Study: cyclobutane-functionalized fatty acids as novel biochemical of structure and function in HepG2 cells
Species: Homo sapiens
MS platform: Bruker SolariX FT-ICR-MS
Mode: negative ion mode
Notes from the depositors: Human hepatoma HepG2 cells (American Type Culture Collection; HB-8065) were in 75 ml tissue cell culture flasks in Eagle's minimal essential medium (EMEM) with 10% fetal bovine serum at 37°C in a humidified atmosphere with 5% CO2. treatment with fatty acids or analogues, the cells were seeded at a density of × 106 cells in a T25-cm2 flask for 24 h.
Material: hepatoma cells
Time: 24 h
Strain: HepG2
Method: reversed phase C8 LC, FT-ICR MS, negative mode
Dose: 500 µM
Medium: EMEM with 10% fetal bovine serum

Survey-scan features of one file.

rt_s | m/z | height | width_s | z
1647 | 967.729 | 1.5e5 | 20 | 1
1647 | 749.551 | 1.2e5 | 6 | -
1647 | 831.572 | 1.0e5 | 15 | -
1647 | 935.727 | 9.7e4 | 8 | -
1647 | 496.424 | 8.3e4 | 6 | -
1648 | 853.556 | 1.2e5 | 19 | -
1648 | 915.702 | 1.1e5 | 22 | -
1649 | 1020.761 | 1.5e5 | 30 | -
1649 | 840.553 | 1.3e5 | 14 | -
1650 | 782.550 | 1.5e5 | 30 | -
1652 | 776.557 | 9.9e4 | 7 | -
1653 | 714.492 | 9.2e4 | 8 | -
1654 | 838.439 | 1.3e5 | 7 | -
1654 | 479.476 | 8.7e4 | 10 | -
1655 | 1058.794 | 1.6e5 | 6 | -
1655 | 1677.231 | 1.4e5 | 8 | -
1655 | 388.280 | 5.6e4 | 5 | -
1656 | 745.521 | 1.3e5 | 9 | -
1657 | 231.553 | 6.9e4 | 6 | -
1657 | 297.256 | 5.4e4 | 4 | -
1658 | 945.720 | 1.6e5 | 21 | -
1658 | 306.935 | 9.2e4 | 25 | -
1659 | 960.724 | 1.1e5 | 12 | -
1659 | 1049.799 | 1.1e5 | 22 | -
1660 | 696.626 | 1.4e5 | 9 | -
1661 | 1034.833 | 1.3e5 | 11 | -
1661 | 1047.787 | 1.2e5 | 6 | -
1661 | 744.498 | 8.9e4 | 6 | -
1662 | 1477.032 | 1.8e5 | 20 | -
1662 | 1591.189 | 1.2e5 | 8 | -
1663 | 1466.040 | 1.7e5 | 16 | -
1663 | 776.507 | 1.7e5 | 21 | -
1663 | 1033.827 | 1.6e5 | 35 | -
1663 | 1617.217 | 1.5e5 | 12 | -
1663 | 929.693 | 1.5e5 | 10 | -
1663 | 957.706 | 9.7e4 | 7 | -
1663 | 831.572 | 9.3e4 | 8 | -
1664 | 1047.836 | 1.3e5 | 10 | -
1664 | 718.466 | 1.2e5 | 19 | -
1664 | 1024.791 | 1.1e5 | 8 | -
1665 | 1490.039 | 1.6e5 | 13 | -
1665 | 720.545 | 1.1e5 | 7 | -
1665 | 719.487 | 9.6e4 | 22 | -
1665 | 717.510 | 9.2e4 | 13 | -
1666 | 907.734 | 1.5e5 | 13 | -
1666 | 981.722 | 1.4e5 | 10 | -
1666 | 749.565 | 1.4e5 | 13 | -
1666 | 372.285 | 1.0e5 | 18 | -
1667 | 797.569 | 1.1e5 | 9 | -
1667 | 359.767 | 8.8e4 | 10 | -
1668 | 1491.039 | 1.4e5 | 12 | -
1668 | 752.541 | 1.2e5 | 26 | -
1668 | 1071.842 | 9.3e4 | 6 | -
1668 | 738.490 | 7.9e4 | 10 | -
1669 | 781.515 | 1.4e5 | 31 | -
1669 | 981.098 | 1.4e5 | 9 | -
1669 | 812.521 | 1.0e5 | 5 | -
1669 | 143.715 | 1.0e5 | 22 | -
1669 | 223.036 | 5.9e4 | 9 | -
1671 | 1451.018 | 1.7e5 | 22 | -
1671 | 359.265 | 1.3e5 | 22 | -
1671 | 744.574 | 1.3e5 | 12 | -
1671 | 239.523 | 6.8e4 | 9 | -
1671 | 267.530 | 5.4e4 | 5 | -
1672 | 960.764 | 1.2e5 | 13 | -
1673 | 306.600 | 1.5e5 | 28 | -
1673 | 718.575 | 1.1e5 | 12 | -
1674 | 920.711 | 1.1e5 | 5 | -
1674 | 852.552 | 9.9e4 | 5 | -
1675 | 1023.787 | 1.8e5 | 30 | 1
1676 | 938.737 | 1.1e5 | 10 | -
1677 | 1705.249 | 1.5e5 | 13 | -
1677 | 1143.762 | 1.4e5 | 23 | -
1678 | 945.720 | 1.6e5 | 13 | -
1678 | 804.542 | 1.1e5 | 16 | -
1679 | 1399.279 | 9.0e4 | 4 | -
1680 | 1679.248 | 1.5e5 | 19 | 1
1680 | 788.526 | 1.2e5 | 9 | -
1680 | 1597.226 | 1.1e5 | 6 | -
1680 | 474.409 | 5.8e4 | 4 | -
1680 | 307.272 | 1.7e5 | 24 | 3
1680 | 922.726 | 1.4e5 | 22 | -
1680 | 323.946 | 7.7e4 | 18 | -
1681 | 948.723 | 1.5e5 | 12 | -
1681 | 948.808 | 1.2e5 | 11 | -
1681 | 971.732 | 1.1e5 | 8 | -
1682 | 936.722 | 1.4e5 | 24 | -
1682 | 946.723 | 1.1e5 | 21 | -
1683 | 963.738 | 1.7e5 | 10 | -
1683 | 907.734 | 1.4e5 | 12 | -
1683 | 306.935 | 6.7e4 | 6 | -
1684 | 315.273 | 1.2e5 | 38 | 3
1684 | 1653.230 | 1.2e5 | 4 | -
1685 | 1369.054 | 1.3e5 | 13 | -
1686 | 934.751 | 1.8e5 | 8 | -
1686 | 962.736 | 1.6e5 | 15 | -
1686 | 1367.041 | 1.6e5 | 6 | -
1686 | 936.767 | 1.4e5 | 10 | -
1687 | 852.553 | 9.4e4 | 6 | -
1688 | 778.555 | 1.5e5 | 19 | -
